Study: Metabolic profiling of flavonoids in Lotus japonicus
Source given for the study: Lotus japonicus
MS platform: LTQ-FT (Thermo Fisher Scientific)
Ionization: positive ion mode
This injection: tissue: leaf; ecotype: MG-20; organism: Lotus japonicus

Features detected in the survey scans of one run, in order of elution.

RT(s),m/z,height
3184,1111.085,6.4e3
3186,309.998,8.7e3
3189,816.962,2.0e4
3189,304.643,1.8e4
3189,405.464,1.6e4
3189,407.500,1.1e4
3189,203.095,1.1e4
3189,409.494,1.1e4
3189,818.959,1.1e4
3189,272.333,7.5e3
3189,271.667,6.8e3
3189,815.968,6.2e3
3196,610.271,1.2e4
3196,405.203,1.0e4
3202,308.001,7.9e3
3210,408.501,1.1e4
3212,405.216,1.9e4
3212,812.425,1.7e4
3212,304.645,1.7e4
3212,405.465,1.6e4
3212,407.502,1.0e4
3214,408.487,6.1e3
3216,409.496,1.0e4
3216,308.001,7.7e3
3216,309.998,7.3e3
3218,309.997,6.6e3
3219,439.958,2.4e4
3219,203.096,1.1e4
3223,610.270,9.9e3
3235,407.496,2.2e4
3235,405.215,2.0e4
3235,304.644,1.8e4
3235,405.465,1.6e4
3235,405.710,1.5e4
3235,270.142,1.3e4
3235,203.096,1.1e4
3235,408.500,1.1e4
3235,409.495,1.1e4
3235,270.309,1.1e4
3235,407.501,1.1e4
3235,272.332,7.4e3
3235,271.667,6.8e3
3237,811.395,1.4e4
3247,610.271,1.1e4
3248,816.962,2.1e4
3248,459.966,1.2e4
3248,203.096,1.2e4
3248,270.139,9.0e3
3248,270.306,6.8e3
3248,609.258,6.4e3
3250,271.667,7.0e3
3257,308.001,8.8e3
3258,203.096,1.0e4
3258,203.093,8.4e3
3260,815.970,6.8e3
3264,406.496,7.9e3
3271,203.096,1.2e4
3271,272.332,7.7e3
3273,308.001,8.0e3
3274,305.143,1.3e4
3274,408.498,1.2e4
3274,407.500,1.2e4
3274,270.309,1.1e4
3274,309.999,7.8e3
3274,271.667,7.0e3
3277,409.492,1.1e4
3277,270.139,9.1e3
3277,406.496,8.4e3
3279,270.141,1.2e4
3279,609.258,6.3e3
3279,810.377,6.2e3
3287,304.643,1.9e4
3292,309.998,8.5e3
3295,407.996,6.8e3
3299,610.271,1.3e4
3300,816.962,2.1e4
3300,203.094,8.0e3
3302,408.493,2.3e4
3302,408.499,1.2e4
3302,203.095,1.2e4
3302,270.309,1.1e4
3302,272.332,7.2e3
3302,271.666,6.5e3
3311,203.093,6.6e3
3313,270.140,7.9e3
3320,610.271,1.2e4
3321,203.095,6.8e3
3322,405.710,1.6e4
3322,271.667,7.2e3
3324,270.310,1.1e4
3326,405.216,2.0e4
3326,304.645,1.6e4
3326,408.500,1.2e4
3326,407.999,7.1e3
3326,822.989,6.2e3
3338,270.140,8.4e3
3338,270.307,6.8e3
3340,270.142,1.3e4
3340,270.309,1.0e4
3342,308.001,8.9e3
3342,309.998,8.8e3
3348,405.215,2.0e4
3352,408.501,1.1e4
3355,808.417,7.5e3
3357,459.966,1.2e4
3357,309.998,8.5e3
3357,272.331,7.8e3
3359,457.969,2.6e4
3359,811.396,1.4e4
3359,407.503,1.1e4
3363,610.271,1.3e4
3363,203.095,8.7e3
3363,203.093,7.6e3
3364,816.962,2.2e4
3364,405.203,1.2e4
3364,815.969,7.1e3
3366,304.637,1.3e4
3367,308.001,8.9e3
3370,270.139,9.9e3
3370,203.094,8.1e3
3374,309.998,1.0e4
3379,842.380,2.2e4
3379,407.997,6.9e3
3381,405.465,1.6e4
3381,305.143,1.2e4
3384,304.644,1.8e4
3386,816.962,1.8e4
3386,405.203,1.0e4
3386,203.095,7.0e3
3388,610.272,1.1e4
3388,408.500,1.1e4
3401,1123.693,1.9e4
3401,405.465,1.7e4
3401,304.644,1.5e4
3401,270.311,1.1e4
3401,408.500,1.1e4
3401,407.502,1.1e4
3401,203.096,1.0e4
3401,405.716,8.2e3
3401,272.334,7.7e3
3411,457.971,2.4e4
